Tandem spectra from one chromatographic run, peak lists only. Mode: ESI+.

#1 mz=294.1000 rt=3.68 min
160.1091/100, 161.0847/58, 132.0905/18, 248.1891/10, 133.1204/8, 247.1695/6.

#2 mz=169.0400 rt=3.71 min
141.0160/100, 152.0004/40, 151.0852/13, 126.0868/8.

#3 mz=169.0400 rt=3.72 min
141.0401/100, 152.0120/30, 151.0609/14, 126.1257/7, 123.1293/7, 127.1368/5, 137.1138/5, 125.0443/4.

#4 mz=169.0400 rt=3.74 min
141.0567/100, 152.0244/36, 151.0844/15, 126.1185/9, 127.1348/5, 123.1154/5.

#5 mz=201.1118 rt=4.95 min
183.1162/100, 129.1014/95, 111.0981/28, 147.0635/7, 101.1034/5.

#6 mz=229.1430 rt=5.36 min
211.1687/100, 147.0562/48, 129.1006/39, 193.1224/12, 111.0837/7, 142.1488/6, 141.1054/5.

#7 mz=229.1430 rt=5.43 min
211.1657/100, 147.1113/50, 129.1013/40, 193.1171/14, 111.1140/8, 142.1224/5.

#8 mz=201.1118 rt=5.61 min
129.0872/100, 183.1562/100, 111.0951/31, 147.0990/7.

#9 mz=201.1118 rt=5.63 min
129.0992/100, 183.1106/100, 111.1114/30, 147.0799/7.

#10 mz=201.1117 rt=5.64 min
183.0919/100, 129.0613/94, 111.0867/30, 147.0745/7, 101.1265/4.

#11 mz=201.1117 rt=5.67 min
183.1095/100, 129.0457/97, 111.0821/29, 147.0944/6, 101.1138/5.

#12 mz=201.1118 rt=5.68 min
183.0863/100, 129.0838/100, 111.1186/33, 147.0492/7, 101.0915/4.

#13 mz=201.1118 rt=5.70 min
183.0673/100, 129.0551/100, 111.0806/32, 147.0571/7.

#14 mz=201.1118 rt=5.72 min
183.0840/100, 129.0657/98, 111.0838/29, 147.1028/8.

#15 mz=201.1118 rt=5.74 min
183.1119/100, 129.0557/99, 111.0738/30, 147.0501/7.

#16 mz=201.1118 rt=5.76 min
183.0585/100, 129.0379/93, 111.0770/28, 147.0572/7, 101.0932/4.

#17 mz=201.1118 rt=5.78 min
183.1041/100, 129.0570/94, 111.1043/31, 147.0604/8, 101.1160/4.

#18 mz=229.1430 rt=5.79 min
211.1772/100, 147.0818/43, 129.1040/38, 193.1216/11, 111.0777/7, 141.1511/4, 142.1453/4.

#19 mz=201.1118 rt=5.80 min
183.0507/100, 129.0534/92, 111.0803/29, 147.0701/8.

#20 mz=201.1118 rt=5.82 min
183.0878/100, 129.0813/97, 111.1258/31, 147.1028/7.

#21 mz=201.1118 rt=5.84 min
129.0839/100, 183.0989/96, 111.0964/30, 147.0768/8.

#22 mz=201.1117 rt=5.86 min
183.0809/100, 129.0990/99, 111.0631/30, 147.0593/7.

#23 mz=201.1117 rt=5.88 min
183.0560/100, 129.0698/99, 111.0748/29, 147.0543/7, 101.0923/4.

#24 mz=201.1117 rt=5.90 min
183.0883/100, 129.0668/93, 111.0740/27, 147.1091/6, 101.0603/4.

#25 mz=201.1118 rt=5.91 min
129.1187/100, 183.1496/97, 111.1274/29, 147.1017/6.

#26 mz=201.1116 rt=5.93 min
183.0889/100, 129.0880/92, 111.0562/29, 147.0325/7.

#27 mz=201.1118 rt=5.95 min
183.0891/100, 129.0855/99, 111.0972/30, 147.0977/7, 101.1105/5.

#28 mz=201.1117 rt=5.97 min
183.1272/100, 129.0760/94, 111.1023/28, 147.0736/8.

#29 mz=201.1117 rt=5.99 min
183.0728/100, 129.0678/96, 111.0654/29, 147.0223/6, 101.0865/4.

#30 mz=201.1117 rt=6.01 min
183.0942/100, 129.0569/95, 111.0663/31, 147.1387/7.

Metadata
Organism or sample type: Homo sapiens
MS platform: LTQ Orbitrap Velos (Thermo Scientific)
Study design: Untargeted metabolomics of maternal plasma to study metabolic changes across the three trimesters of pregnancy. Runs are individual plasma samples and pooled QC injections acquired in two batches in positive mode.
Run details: material: maternal plasma
Study: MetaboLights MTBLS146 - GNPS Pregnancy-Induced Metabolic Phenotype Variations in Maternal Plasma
